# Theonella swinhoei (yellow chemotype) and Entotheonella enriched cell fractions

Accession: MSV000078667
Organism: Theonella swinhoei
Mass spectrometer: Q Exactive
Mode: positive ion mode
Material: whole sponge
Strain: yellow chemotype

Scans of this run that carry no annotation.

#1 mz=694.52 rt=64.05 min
strong, 30-100%	157.1223, 175.1329, 233.1746
medium, 10-30%	149.0233, 159.1379, 227.2005, 291.2168
weak, 0-10%	157.0862, 158.1257, 167.0339, 173.1175, 176.1366, 215.1640, 225.0429, 234.1775, 251.1849, 278.2834, 296.2941, 309.2266, 367.2695, 425.3110, 447.2907

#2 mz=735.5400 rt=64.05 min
strong, 30-100%	157.1224, 175.1330, 184.0734, 227.2005, 233.1746
medium, 10-30%	255.2319, 327.0779, 453.2191, 467.2338, 579.3599, 593.3757, 625.4736, 719.5161, 720.5190
weak, 0-10%	159.1380, 176.1364, 225.0426, 291.2161, 299.0620, 495.2664, 563.3777, 594.3839

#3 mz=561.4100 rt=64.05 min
strong, 30-100%	117.0913, 157.1224, 175.1329, 413.2657
medium, 10-30%	149.0234, 171.0993, 173.0786, 233.1741
weak, 0-10%	118.0948, 133.0859, 150.0268, 159.1380, 173.1174, 176.1362, 177.0545, 177.0886, 193.1197, 227.2008, 291.2163, 301.1423, 367.2689, 559.4910

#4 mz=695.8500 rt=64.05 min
strong, 30-100%	157.1224, 175.1329, 233.1746
medium, 10-30%	149.0235, 159.1381, 291.2173, 447.2923
weak, 0-10%	157.0864, 158.1256, 171.1380, 176.1361, 225.0430, 227.2006, 234.1786, 278.2842, 296.2945, 299.0602, 367.2697, 389.2484, 505.3326, 563.3764, 679.4576

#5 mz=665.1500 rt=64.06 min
strong, 30-100%	439.2030, 495.2657, 496.2690
medium, 10-30%	175.1330, 440.2062, 551.3283
weak, 0-10%	157.1222, 227.2004, 233.1749, 294.2791, 327.0774, 359.0280, 361.2731, 383.1404, 384.1429, 441.2097, 497.2724, 552.3316, 553.3332, 648.6284, 649.6332

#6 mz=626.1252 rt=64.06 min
strong, 30-100%	175.1330, 227.2002
medium, 10-30%	149.0232, 157.1226, 233.1738
weak, 0-10%	130.1589, 133.0866, 159.1375, 173.1167, 225.0428, 239.0950, 283.2624, 299.0630, 325.2723, 327.2900, 339.2261, 355.3198, 479.2487

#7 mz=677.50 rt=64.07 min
strong, 30-100%	233.1745, 565.2905, 621.3448, 657.6295
medium, 10-30%	251.1849, 278.2841, 291.2169, 295.2631, 299.0619, 309.2257, 353.3154, 367.2683, 439.1487, 495.2108, 496.2133, 505.3323, 509.2275, 563.3729, 566.2919, 622.3521, 658.6324, 660.6282

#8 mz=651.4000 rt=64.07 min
strong, 30-100%	343.0548, 649.4650
medium, 10-30%	175.1328, 348.1798, 442.2948, 443.2981, 469.1956, 648.4618
weak, 0-10%	147.1167, 157.1223, 233.1748, 291.1137, 292.1172, 294.2787, 344.0583, 347.1764, 349.1834, 441.2903, 470.1994, 593.4031, 595.3356, 649.6202

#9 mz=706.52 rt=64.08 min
strong, 30-100%	327.0776, 439.2027, 453.2185, 495.2655, 496.2690, 551.3284, 579.3597
medium, 10-30%	157.1222, 175.1328, 184.0735, 227.2003, 233.1746, 328.0815, 454.2220, 552.3323, 580.3634
weak, 0-10%	299.0618, 383.1395, 440.2050, 455.2244, 497.2708, 607.3912

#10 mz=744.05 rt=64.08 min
strong, 30-100%	157.1222, 175.1329, 184.0733, 197.0809, 233.1747, 285.0089, 299.0614, 300.0623, 359.0274
medium, 10-30%	167.0554, 176.1365, 225.0430, 227.2002, 239.0946, 291.2164, 301.0583, 344.9736, 355.0695, 360.0284, 361.0257
weak, 0-10%	223.0628, 286.0096

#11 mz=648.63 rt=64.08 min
strong, 30-100%	347.1767, 441.2914, 442.2947
medium, 10-30%	147.1169, 291.1140, 348.1800, 385.2290, 403.2382, 591.3951, 592.3998
weak, 0-10%	189.1638, 235.0519, 292.1177, 294.2794, 329.1662, 386.2320, 423.2059, 443.3008, 479.2680, 535.3345, 593.4034, 648.6340

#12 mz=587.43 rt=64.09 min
strong, 30-100%	175.1330, 313.2735
medium, 10-30%	157.1224, 233.1749, 314.2768
weak, 0-10%	123.1171, 130.1593, 133.0862, 149.0236, 159.1379, 176.1364, 227.2003, 228.2041, 239.2365, 257.2473, 291.2166, 299.2590, 315.2806, 327.2876, 413.2667, 505.3342, 551.5462

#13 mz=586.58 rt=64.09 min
strong, 30-100%	175.1329, 227.2004, 313.2734
medium, 10-30%	157.1223, 233.1744, 314.2769
weak, 0-10%	123.1170, 133.0860, 137.1327, 149.0232, 159.1378, 176.1359, 228.2041, 239.2368, 257.2472, 299.2574, 315.2809, 327.2885, 328.2919, 551.5442, 552.5467, 563.3765

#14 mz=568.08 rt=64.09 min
strong, 30-100%	313.2735
medium, 10-30%	157.1223, 175.1329, 227.2005
weak, 0-10%	123.1171, 133.0861, 137.1329, 149.0233, 159.1380, 176.1365, 233.1750, 239.2366, 257.2469, 265.9611, 299.2585, 314.2771, 327.2895, 407.8167, 408.8181, 422.8036, 425.8274, 426.8284

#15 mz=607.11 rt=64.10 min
strong, 30-100%	157.1223, 175.1329, 233.1746
medium, 10-30%	133.0860, 176.1363, 265.9614
weak, 0-10%	149.0233, 158.1262, 159.1382, 217.1043, 227.2002, 251.1848, 285.0091, 291.2154, 309.2274, 325.2735, 355.0710, 367.2687, 447.2944, 495.2638, 505.3344, 605.5588

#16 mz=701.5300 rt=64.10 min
strong, 30-100%	149.0233, 157.1224, 175.1329, 233.1747, 312.3258
medium, 10-30%	227.2006, 291.2163, 299.0608, 313.3275, 505.3345, 621.4162, 679.4597
weak, 0-10%	159.1380, 176.1361, 225.0428, 251.1844, 282.2787, 355.0712, 359.0294, 367.2680, 447.2909, 563.3779

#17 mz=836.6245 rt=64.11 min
strong, 30-100%	175.1331, 225.0429, 233.1747, 285.0094, 299.0616, 355.0699, 359.0280
medium, 10-30%	184.0733, 223.0634, 227.2002, 286.0096, 287.0067, 291.2164, 300.0616, 301.0593, 356.0702, 357.0669, 360.0283, 361.0262, 376.2843, 418.9949, 737.5025

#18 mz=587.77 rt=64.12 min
strong, 30-100%	175.1328, 313.2733
medium, 10-30%	157.1223, 233.1748, 314.2766
weak, 0-10%	123.1170, 130.1595, 133.0859, 149.0234, 159.1376, 176.1359, 227.2005, 228.2039, 239.2363, 257.2469, 299.2572, 315.2787, 327.2892, 413.2664, 551.5458, 552.5427

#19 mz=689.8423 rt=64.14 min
strong, 30-100%	157.1223, 175.1330, 227.2004, 233.1747
medium, 10-30%	149.0234, 225.0427, 291.2154, 313.2735, 341.3047, 383.0866, 452.4093
weak, 0-10%	159.1380, 176.1364, 223.0635, 234.1780, 255.2318, 299.0613, 309.2269, 342.3088, 353.3157, 439.1492, 671.6448

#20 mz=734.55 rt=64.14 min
strong, 30-100%	157.1223, 175.1329, 184.0734, 227.2004, 233.1746
medium, 10-30%	225.0429, 255.2318, 299.0616, 327.0788, 453.2188, 579.3586, 593.3748, 719.5150
weak, 0-10%	159.1380, 176.1365, 185.0775, 285.0095, 291.2163, 355.0693, 359.0286, 467.2357, 679.4594

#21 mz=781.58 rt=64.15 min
strong, 30-100%	175.1329, 233.1745, 393.2970
medium, 10-30%	225.0426, 227.2004, 255.2315, 285.0091, 291.2162, 299.0616, 355.0696, 359.0282, 413.2657
weak, 0-10%	167.0342, 176.1363, 184.0738, 234.1781, 251.1851, 309.2268, 367.2694, 505.3360, 563.3727, 737.5001

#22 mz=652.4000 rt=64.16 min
strong, 30-100%	296.2943, 343.0548, 469.1958, 636.6284
medium, 10-30%	175.1329, 278.2837, 314.3050, 340.3566, 344.0577, 470.1993, 595.3366, 618.6180
weak, 0-10%	157.1221, 233.1745, 262.2522, 264.2680, 279.2674, 282.2790, 300.2893, 332.3152, 345.0540, 596.3396

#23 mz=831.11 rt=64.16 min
strong, 30-100%	175.1329, 184.0733
medium, 10-30%	225.0430, 233.1746, 239.0947, 285.0091, 299.0612, 355.0692, 359.0279
weak, 0-10%	176.1364, 185.0770, 268.9790, 281.0504, 291.2165, 300.0604, 307.2625, 309.2266, 356.0703, 360.0276, 367.2669, 495.2646, 814.6791

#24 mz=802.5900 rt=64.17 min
strong, 30-100%	184.0733, 225.0428, 285.0093, 299.0614, 355.0695, 359.0279, 413.2659
medium, 10-30%	223.0635, 268.9779, 286.0092, 300.0620, 301.1404, 356.0702, 360.0285
weak, 0-10%	167.0553, 175.1330, 227.0218, 239.0946, 281.0505, 283.0298, 344.9757, 414.2695

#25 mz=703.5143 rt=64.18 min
strong, 30-100%	175.1329, 233.1746, 327.0777, 353.3160, 453.2186, 495.2658, 579.3600
medium, 10-30%	149.0233, 157.1223, 225.0427, 299.0617, 312.3257, 325.2848, 335.2690, 339.3001, 363.3006, 439.2029, 551.3292
weak, 0-10%	285.0095, 291.2157, 355.0696, 359.0288

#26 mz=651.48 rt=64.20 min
strong, 30-100%	343.0549, 469.1959
medium, 10-30%	175.1329, 262.2527, 344.0581, 470.1996, 595.3367, 649.4644
weak, 0-10%	157.1225, 233.1742, 249.0134, 266.2835, 267.0238, 278.2837, 294.2796, 299.0612, 345.0539, 359.0284, 443.2986, 471.1963, 596.3427, 649.6267

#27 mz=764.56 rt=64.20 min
strong, 30-100%	225.0420, 227.2004, 233.1747, 255.2313, 278.2837, 285.0088, 299.0615, 355.0703, 359.0275
medium, 10-30%	239.0948, 247.2050, 251.1853, 281.0500, 283.2625, 291.2171, 300.0607, 301.0580, 356.0691, 453.2166, 579.3592, 691.4841, 705.5062

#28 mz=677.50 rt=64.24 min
strong, 30-100%	157.1223, 175.1329, 233.1745
medium, 10-30%	176.1362, 225.0439, 299.0621, 339.3004
weak, 0-10%	145.1010, 149.0233, 159.1381, 227.2000, 234.1778, 247.2060, 251.1841, 271.2413, 285.0097, 295.2631, 309.2278, 355.0705, 565.2859, 657.6254, 660.6266

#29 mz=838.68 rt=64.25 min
strong, 30-100%	175.1329, 257.2260, 274.2523
medium, 10-30%	173.1324, 184.0731, 225.0426, 227.2001, 233.1743, 258.2297, 275.2612, 292.2629, 299.0617, 355.0693, 384.3834
weak, 0-10%	175.1479, 191.1427, 231.2106, 245.2259, 275.2340, 285.0093, 359.0267, 385.3846

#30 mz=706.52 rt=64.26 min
strong, 30-100%	157.1223, 175.1328, 184.0733, 227.2004, 233.1741, 327.0776, 339.3005, 349.2852, 353.3161, 399.1171, 453.2186, 495.2650, 525.2593
medium, 10-30%	299.0613, 311.2684, 321.2529, 325.2850, 335.2691, 340.3029, 343.0547, 354.3217, 579.3597
